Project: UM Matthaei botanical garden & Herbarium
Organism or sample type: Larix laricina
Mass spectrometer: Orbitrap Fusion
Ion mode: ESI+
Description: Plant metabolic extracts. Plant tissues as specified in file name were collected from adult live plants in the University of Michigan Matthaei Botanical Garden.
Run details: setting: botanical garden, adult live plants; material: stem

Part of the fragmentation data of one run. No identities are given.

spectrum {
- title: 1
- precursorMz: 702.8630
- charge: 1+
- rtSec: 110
# m/z	norm. int.
90.9769	69
158.9638	140
226.9511	999
294.9382	61
362.9256	189
430.9134	44
}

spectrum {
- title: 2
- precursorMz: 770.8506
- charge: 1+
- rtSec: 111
# m/z	norm. int.
90.9770	73
158.9638	123
226.9511	999
294.9383	72
362.9257	244
430.9131	117
}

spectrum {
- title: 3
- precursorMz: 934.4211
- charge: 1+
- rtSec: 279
# m/z	norm. int.
106.0655	21
131.0489	129
137.0591	76
189.0909	29
219.1013	999
323.1273	24
325.1423	71
343.1533	41
349.1421	53
508.2319	224
}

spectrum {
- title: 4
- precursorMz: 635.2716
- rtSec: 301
# m/z	norm. int.
119.8781	24
131.0994	23
138.0913	262
260.1778	24
261.0851	55
305.1119	55
334.8035	33
334.8445	84
334.9062	31
349.3597	25
356.0014	25
426.2015	281
441.8005	26
452.1823	133
454.1955	45
456.2126	257
470.1858	75
472.2059	27
480.1700	42
482.1920	482
587.2413	90
589.2581	101
605.2604	313
607.2715	45
617.2570	114
635.2641	999
}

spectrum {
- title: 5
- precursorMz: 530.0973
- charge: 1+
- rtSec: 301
# m/z	norm. int.
199.0044	46
209.7652	38
345.0276	101
363.0376	375
381.0488	70
450.2100	60
489.0693	999
507.0796	562
530.1030	89
}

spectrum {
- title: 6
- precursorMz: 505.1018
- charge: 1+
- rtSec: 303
# m/z	norm. int.
137.0595	93
219.0171	142
237.0279	153
297.0429	103
305.3382	51
315.0530	796
333.0617	288
459.0956	999
477.1071	86
}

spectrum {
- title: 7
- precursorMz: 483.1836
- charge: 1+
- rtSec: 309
# m/z	norm. int.
76.9121	45
317.0843	330
334.8105	55
334.8487	124
483.1832	999
}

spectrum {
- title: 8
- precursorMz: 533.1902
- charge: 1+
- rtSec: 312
# m/z	norm. int.
291.0390	33
334.8643	22
373.1523	116
487.1842	999
505.1935	162
533.1866	129
}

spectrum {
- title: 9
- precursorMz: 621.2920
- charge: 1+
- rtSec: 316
# m/z	norm. int.
184.2093	54
197.2118	55
349.1788	57
452.1807	182
453.1828	274
454.1853	420
483.1916	244
484.1973	426
573.9435	66
591.2761	418
621.2866	999
}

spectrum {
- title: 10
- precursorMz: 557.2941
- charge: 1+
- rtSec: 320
# m/z	norm. int.
51.8964	26
82.9230	30
88.9564	33
190.0190	37
308.0574	46
334.8356	121
334.8764	68
346.6658	41
395.2396	999
557.2923	642
}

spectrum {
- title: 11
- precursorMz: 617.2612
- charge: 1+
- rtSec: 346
# m/z	norm. int.
82.9361	26
162.0539	27
234.2664	22
238.1823	22
334.9623	85
369.2092	22
380.1988	32
382.2123	227
423.1144	25
423.1642	28
426.2012	999
452.1799	49
456.2123	618
464.1798	55
587.2496	615
617.2589	899
}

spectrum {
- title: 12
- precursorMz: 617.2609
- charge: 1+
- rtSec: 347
# m/z	norm. int.
53.0090	27
66.9653	26
97.9151	23
162.0545	35
208.0235	30
271.7379	35
271.7863	28
334.9410	56
334.9823	73
382.2115	254
423.1202	41
426.2015	983
446.7514	31
452.1797	71
456.2120	603
464.1839	62
482.1945	38
581.6559	30
587.2496	645
617.2600	999
}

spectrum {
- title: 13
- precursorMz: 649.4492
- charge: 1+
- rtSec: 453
# m/z	norm. int.
59.0498	33
131.1068	48
177.0882	983
193.1195	326
207.0986	563
223.1299	999
251.1252	30
253.1404	624
269.1717	89
283.1511	42
297.1658	25
299.1826	89
369.2245	46
}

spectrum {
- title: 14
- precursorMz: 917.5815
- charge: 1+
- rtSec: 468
# m/z	norm. int.
480.2498	35
503.2435	199
517.2214	74
520.2493	41
521.2527	115
535.2380	38
547.2354	94
551.2682	364
552.2787	292
561.2177	37
565.2441	330
579.2615	637
580.2682	88
589.2361	36
595.2531	64
606.2473	137
607.2550	358
611.2501	33
621.2673	266
623.2473	27
638.2741	57
639.2800	999
799.5504	74
858.5591	35
885.5508	367
889.5455	31
899.5397	88
917.5740	537
}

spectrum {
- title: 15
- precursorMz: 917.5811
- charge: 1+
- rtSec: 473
# m/z	norm. int.
479.2449	24
480.2509	28
503.2435	193
517.2208	63
520.2465	32
521.2546	109
535.2319	53
547.2371	65
551.2683	353
552.2781	292
561.2041	44
565.2441	325
579.2620	645
580.2693	85
589.2408	28
595.2571	48
606.2463	161
607.2547	375
611.2515	31
620.2291	26
621.2571	224
638.2713	49
639.2799	999
799.5529	82
858.5640	32
885.5508	357
899.5350	94
917.5748	503
}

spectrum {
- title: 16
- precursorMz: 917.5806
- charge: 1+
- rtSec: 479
# m/z	norm. int.
465.2296	27
480.2558	43
503.2434	209
517.2258	54
520.2476	38
521.2548	132
535.2370	31
547.2330	95
551.2670	360
552.2782	278
561.2259	30
565.2437	346
579.2611	638
580.2695	92
595.2477	42
606.2447	157
607.2546	408
611.2511	38
620.2280	31
621.2695	268
638.2758	63
639.2802	999
799.5483	77
843.5411	23
858.5641	31
885.5499	393
899.5381	83
917.5743	528
}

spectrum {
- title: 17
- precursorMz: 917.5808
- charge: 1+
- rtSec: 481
# m/z	norm. int.
309.2782	29
465.2275	33
477.2644	33
480.2541	44
503.2432	228
517.2200	54
520.2460	37
521.2547	131
535.2386	32
547.2322	81
551.2662	345
552.2769	271
561.2222	34
565.2444	310
579.2617	627
580.2704	99
595.2479	44
606.2463	151
607.2538	378
621.2697	231
638.2720	43
639.2809	999
799.5489	112
830.5685	39
858.5649	27
885.5519	382
899.5402	86
917.5746	549
}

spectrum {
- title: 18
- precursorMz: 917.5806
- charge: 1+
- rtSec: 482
# m/z	norm. int.
309.2785	26
465.2284	29
480.2461	43
503.2434	217
517.2200	59
520.2469	37
521.2542	136
535.2335	27
547.2332	84
551.2666	400
552.2773	323
561.2298	38
565.2432	354
579.2612	694
580.2703	96
589.2396	41
595.2501	55
606.2448	155
607.2544	457
611.2477	44
621.2684	253
638.2736	64
639.2806	999
799.5516	97
830.5634	31
885.5494	402
899.5396	74
917.5747	533
}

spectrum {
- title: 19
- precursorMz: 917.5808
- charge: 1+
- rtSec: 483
# m/z	norm. int.
309.2787	28
465.2299	32
480.2537	40
503.2430	221
517.2224	56
520.2455	50
521.2539	135
535.2314	43
547.2328	91
551.2667	360
552.2784	298
561.2298	27
565.2438	353
579.2610	645
580.2676	87
589.2437	35
595.2571	40
606.2449	163
607.2550	449
611.2501	36
621.2676	242
638.2689	67
639.2806	999
799.5530	88
858.5649	33
885.5502	381
899.5394	92
917.5751	527
}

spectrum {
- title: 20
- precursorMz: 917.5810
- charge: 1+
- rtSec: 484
# m/z	norm. int.
480.2511	41
503.2432	230
517.2227	55
520.2465	33
521.2537	143
535.2262	43
547.2327	92
551.2667	377
552.2768	303
561.2134	42
565.2441	372
578.2497	24
579.2612	652
580.2689	83
589.2405	30
595.2532	50
606.2472	148
607.2542	437
611.2531	26
621.2650	219
638.2729	61
639.2808	999
799.5529	106
830.5591	32
858.5596	40
885.5505	380
899.5359	88
917.5741	537
}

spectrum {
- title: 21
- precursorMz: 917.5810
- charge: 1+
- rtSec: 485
# m/z	norm. int.
309.2769	29
465.2279	32
480.2512	29
503.2440	206
517.2231	61
520.2447	43
521.2543	145
535.2325	49
547.2330	99
551.2667	341
552.2780	292
561.2207	33
565.2440	307
579.2612	661
580.2692	87
589.2385	28
593.2394	26
595.2532	37
606.2470	143
607.2548	434
621.2701	236
638.2746	47
639.2808	999
799.5485	95
858.5659	42
885.5505	388
899.5386	76
917.5743	500
}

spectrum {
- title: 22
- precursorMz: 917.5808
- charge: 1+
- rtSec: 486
# m/z	norm. int.
309.2784	31
465.2277	32
480.2489	40
503.2431	217
517.2211	33
520.2471	44
521.2538	143
535.2333	27
547.2335	92
551.2670	354
552.2775	291
565.2437	311
579.2610	669
580.2676	86
589.2393	28
595.2503	50
606.2460	160
607.2546	428
611.2488	40
621.2675	238
638.2759	58
639.2808	999
799.5496	88
830.5630	25
858.5604	34
885.5504	406
899.5390	61
917.5744	536
}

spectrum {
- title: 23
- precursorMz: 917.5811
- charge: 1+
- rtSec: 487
# m/z	norm. int.
309.2775	38
465.2275	32
480.2517	47
503.2429	219
517.2228	39
520.2458	35
521.2534	130
547.2330	101
551.2663	376
552.2779	295
561.2185	26
565.2438	360
579.2608	681
580.2678	91
589.2370	25
595.2534	34
606.2449	145
607.2539	452
611.2521	27
621.2690	247
638.2726	68
639.2808	999
799.5463	74
830.5686	31
858.5630	40
885.5502	385
899.5443	81
917.5751	554
}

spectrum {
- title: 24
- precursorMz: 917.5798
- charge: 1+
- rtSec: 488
# m/z	norm. int.
465.2329	28
477.2699	27
480.2522	47
503.2435	216
517.2188	50
520.2484	42
521.2538	111
535.2425	28
547.2341	84
551.2669	343
552.2772	283
565.2443	309
579.2609	668
580.2681	99
589.2469	30
595.2524	36
606.2466	147
607.2540	429
611.2548	31
621.2662	237
638.2693	59
639.2802	999
799.5493	94
830.5657	26
858.5597	32
885.5515	406
899.5385	81
917.5740	511
}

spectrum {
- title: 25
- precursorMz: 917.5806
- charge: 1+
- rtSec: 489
# m/z	norm. int.
309.2790	27
465.2286	33
480.2514	33
503.2440	186
517.2214	41
520.2437	47
521.2540	113
535.2356	30
547.2338	80
551.2667	359
552.2777	286
561.2094	38
565.2436	318
579.2610	623
580.2682	82
589.2377	26
595.2535	50
606.2466	152
607.2542	410
611.2524	25
621.2652	228
638.2738	67
639.2803	999
799.5475	84
858.5624	32
885.5516	372
899.5345	76
917.5744	529
}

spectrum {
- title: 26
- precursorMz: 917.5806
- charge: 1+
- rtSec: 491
# m/z	norm. int.
465.2273	36
480.2519	28
503.2430	202
517.2209	53
520.2509	46
521.2532	129
547.2346	68
551.2662	333
552.2769	314
561.2177	32
565.2438	317
579.2612	644
580.2665	83
589.2379	31
595.2546	40
606.2467	160
607.2538	404
611.2468	27
621.2698	239
638.2629	44
639.2809	999
799.5475	98
830.5660	39
843.5330	22
858.5591	38
885.5499	392
899.5381	71
917.5729	550
}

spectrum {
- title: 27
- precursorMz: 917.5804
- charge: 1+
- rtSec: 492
# m/z	norm. int.
309.2773	32
480.2538	46
503.2435	211
517.2200	41
520.2443	31
521.2541	129
535.2381	31
547.2331	113
551.2667	386
552.2768	293
561.2198	28
565.2438	356
579.2607	717
580.2695	98
589.2429	29
595.2521	62
606.2457	140
607.2539	450
611.2516	34
621.2676	265
638.2717	53
639.2806	999
799.5502	86
830.5659	30
858.5641	49
885.5498	417
899.5511	73
917.5745	508
}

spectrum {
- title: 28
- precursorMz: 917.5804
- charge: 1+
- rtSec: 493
# m/z	norm. int.
310.2811	32
465.2275	26
480.2515	47
503.2433	214
517.2217	49
520.2449	37
521.2548	143
547.2336	91
551.2672	352
552.2780	304
561.2200	34
565.2441	334
579.2608	674
580.2711	85
589.2359	29
595.2509	57
606.2463	149
607.2546	420
611.2505	27
621.2703	243
638.2731	72
639.2809	999
799.5521	104
830.5610	37
858.5573	34
885.5511	402
899.5507	69
917.5746	529
}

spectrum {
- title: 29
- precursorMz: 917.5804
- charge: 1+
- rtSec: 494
# m/z	norm. int.
69.0704	23
309.2778	22
480.2506	44
503.2429	237
517.2194	50
520.2466	48
521.2538	148
547.2328	93
551.2668	361
552.2780	283
561.2166	35
565.2435	342
579.2612	684
580.2686	98
589.2375	37
595.2538	42
606.2449	157
607.2545	448
611.2505	38
621.2684	246
638.2737	61
639.2808	999
799.5513	99
830.5684	32
858.5620	28
885.5508	424
899.5397	74
917.5740	510
}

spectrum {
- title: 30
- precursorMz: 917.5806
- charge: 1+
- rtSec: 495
# m/z	norm. int.
309.2779	29
465.2275	32
480.2529	51
503.2433	224
517.2202	49
520.2458	39
521.2550	134
535.2312	44
547.2350	91
551.2667	371
552.2758	281
561.2205	31
565.2441	386
579.2606	688
580.2690	107
589.2358	29
595.2519	45
606.2463	166
607.2540	428
621.2695	240
638.2759	55
639.2807	999
799.5491	101
830.5611	33
858.5652	50
885.5509	422
899.5385	71
917.5742	509
}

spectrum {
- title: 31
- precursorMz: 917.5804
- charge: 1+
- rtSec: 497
# m/z	norm. int.
309.2779	27
465.2281	30
477.2650	27
480.2484	27
503.2436	204
517.2199	50
520.2476	38
521.2537	131
535.2378	28
547.2324	82
551.2662	344
552.2761	299
565.2440	353
579.2612	666
580.2689	91
589.2399	33
595.2571	38
606.2462	147
607.2541	431
621.2707	240
638.2734	59
639.2806	999
799.5504	104
830.5695	25
858.5657	50
885.5504	417
899.5488	68
917.5746	559
}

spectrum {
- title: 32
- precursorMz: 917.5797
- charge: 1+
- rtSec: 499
# m/z	norm. int.
309.2775	41
465.2276	25
480.2498	42
503.2429	221
517.2191	40
520.2466	35
521.2546	132
535.2293	34
547.2332	100
551.2667	346
552.2762	316
565.2432	313
578.2449	21
579.2607	653
580.2681	92
589.2443	32
595.2513	42
606.2460	155
607.2543	429
621.2691	225
638.2716	78
639.2806	999
799.5486	73
830.5705	32
858.5651	37
885.5508	378
899.5385	57
917.5739	524
}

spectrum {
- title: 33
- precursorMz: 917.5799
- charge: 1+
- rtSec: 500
# m/z	norm. int.
309.2776	35
465.2263	31
480.2505	49
503.2437	234
517.2186	46
520.2455	26
521.2543	126
535.2333	27
547.2327	99
551.2678	300
552.2761	285
561.2170	29
565.2438	368
579.2607	668
580.2662	100
589.2373	29
595.2529	40
606.2455	162
607.2545	452
621.2688	238
638.2708	63
639.2808	999
799.5516	77
830.5647	29
858.5594	31
885.5508	402
899.5390	70
917.5742	518
}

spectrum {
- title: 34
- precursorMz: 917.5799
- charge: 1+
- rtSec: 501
# m/z	norm. int.
309.2771	38
465.2280	36
477.2618	27
480.2517	41
503.2433	211
517.2222	45
520.2449	32
521.2537	135
535.2375	31
547.2307	90
551.2668	320
552.2775	273
561.2159	25
565.2437	322
579.2609	689
580.2677	96
589.2488	40
595.2542	46
606.2471	169
607.2539	422
621.2701	250
638.2726	57
639.2805	999
799.5535	104
858.5594	47
885.5504	387
899.5483	66
917.5733	505
}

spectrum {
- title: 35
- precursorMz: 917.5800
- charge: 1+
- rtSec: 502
# m/z	norm. int.
309.2777	27
465.2295	32
480.2567	48
503.2427	204
517.2209	42
520.2437	39
521.2545	124
535.2369	32
547.2333	95
551.2661	328
552.2777	265
561.2167	32
565.2440	330
579.2608	671
580.2693	104
589.2413	30
595.2509	38
606.2468	129
607.2540	395
621.2656	211
638.2689	60
639.2806	999
799.5522	114
830.5627	34
858.5576	36
885.5509	364
899.5442	55
917.5745	506
}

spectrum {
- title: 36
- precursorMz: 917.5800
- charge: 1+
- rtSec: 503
# m/z	norm. int.
309.2780	27
310.2822	31
465.2254	32
480.2492	36
503.2436	247
517.2206	65
520.2419	42
521.2533	147
535.2321	31
547.2345	100
551.2675	316
552.2763	300
561.2264	36
565.2440	352
579.2609	684
580.2687	77
589.2412	28
595.2544	37
606.2454	149
607.2538	448
621.2702	258
638.2734	67
639.2808	999
799.5504	95
858.5578	46
885.5516	410
899.5467	70
917.5732	544
}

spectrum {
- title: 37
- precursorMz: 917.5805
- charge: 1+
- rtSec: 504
# m/z	norm. int.
309.2766	22
480.2543	41
503.2435	208
517.2191	43
520.2441	27
521.2538	129
535.2335	25
547.2328	91
551.2670	324
552.2761	293
561.2172	24
565.2438	308
579.2609	633
580.2685	102
589.2394	26
595.2533	32
606.2468	176
607.2543	418
611.2502	24
621.2692	257
638.2730	62
639.2810	999
799.5488	95
830.5654	27
858.5663	40
885.5505	402
899.5484	52
917.5743	501
}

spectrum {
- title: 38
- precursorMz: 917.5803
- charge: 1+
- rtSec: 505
# m/z	norm. int.
465.2257	25
480.2526	47
503.2431	198
517.2216	56
520.2490	37
521.2543	148
535.2399	25
547.2339	72
551.2665	311
552.2776	252
561.2085	37
565.2445	333
579.2607	704
580.2670	112
589.2367	32
595.2522	29
606.2465	161
607.2542	443
611.2545	25
621.2702	267
638.2697	60
639.2808	999
799.5477	99
830.5625	29
858.5556	46
885.5499	406
899.5453	66
917.5738	525
}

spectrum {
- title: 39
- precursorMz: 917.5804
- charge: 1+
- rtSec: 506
# m/z	norm. int.
465.2262	35
477.2641	36
480.2528	49
503.2435	222
517.2216	66
520.2466	49
521.2554	144
535.2338	36
547.2352	88
551.2674	315
552.2767	274
561.2203	32
565.2440	330
579.2613	682
580.2697	88
589.2377	37
595.2531	45
606.2465	160
607.2544	453
621.2693	250
638.2725	61
639.2805	999
799.5521	90
830.5645	33
858.5695	48
885.5504	392
899.5414	62
917.5739	519
}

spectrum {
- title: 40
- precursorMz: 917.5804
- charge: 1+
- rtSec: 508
# m/z	norm. int.
477.2628	29
480.2496	37
503.2439	225
517.2209	73
520.2469	41
521.2542	129
535.2278	41
547.2335	91
551.2674	320
552.2779	285
561.2219	37
565.2440	337
579.2613	668
580.2676	105
589.2474	39
595.2529	65
606.2460	160
607.2540	438
611.2479	31
621.2679	253
638.2669	49
639.2806	999
799.5497	97
830.5613	31
858.5614	40
885.5510	397
899.5438	84
917.5744	530
}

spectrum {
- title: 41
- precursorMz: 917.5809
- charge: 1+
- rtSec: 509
# m/z	norm. int.
465.2285	29
480.2542	39
503.2437	217
517.2240	63
520.2467	49
521.2543	128
535.2361	32
547.2337	92
551.2673	306
552.2773	285
561.2178	32
565.2438	329
579.2612	658
580.2683	94
589.2380	31
595.2490	50
606.2456	180
607.2542	442
611.2428	37
621.2673	272
638.2715	64
639.2803	999
799.5517	85
830.5634	29
858.5611	40
885.5500	427
899.5454	86
917.5739	559
}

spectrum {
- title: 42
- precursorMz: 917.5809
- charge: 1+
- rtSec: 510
# m/z	norm. int.
465.2270	38
480.2483	35
503.2437	262
517.2214	52
520.2464	44
521.2534	147
535.2302	47
547.2326	92
551.2684	308
552.2780	285
561.2070	45
565.2436	362
579.2618	667
580.2693	92
589.2374	29
595.2552	45
606.2463	177
607.2541	447
611.2472	28
621.2673	248
623.2480	34
638.2695	63
639.2805	999
799.5543	78
858.5609	31
885.5505	410
899.5416	87
917.5730	569
}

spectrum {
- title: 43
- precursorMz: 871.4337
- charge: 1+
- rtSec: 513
# m/z	norm. int.
77.9372	50
126.9099	52
131.8544	54
184.0724	59
198.9686	169
249.8881	52
268.9574	56
280.9421	86
298.9503	277
312.9662	64
313.2734	688
333.1504	999
335.2576	451
336.9667	148
354.9771	303
372.9889	496
407.1876	237
533.2543	346
592.2677	306
593.2794	561
611.2169	512
615.1928	318
633.2009	216
}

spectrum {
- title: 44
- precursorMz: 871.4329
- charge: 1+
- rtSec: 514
# m/z	norm. int.
198.9681	69
262.9314	105
298.9509	243
312.9687	61
313.2730	739
333.1496	999
335.2574	450
336.9677	142
354.9753	290
372.9872	534
385.2031	135
407.1894	193
433.4343	65
436.0043	72
533.2506	112
592.2704	73
593.2777	266
611.2157	416
615.1891	260
633.2006	325
814.0446	72
}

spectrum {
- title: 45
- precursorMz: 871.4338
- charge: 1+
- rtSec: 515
# m/z	norm. int.
126.0852	63
173.1460	64
198.9686	147
262.9304	85
298.9519	267
313.2727	668
331.1341	85
333.1502	999
335.2590	357
336.9702	147
354.9795	315
372.9883	644
407.1869	199
414.0124	82
453.2301	74
505.2044	72
592.2667	103
593.2766	91
611.2181	443
615.1938	320
633.2036	209
659.1353	75
}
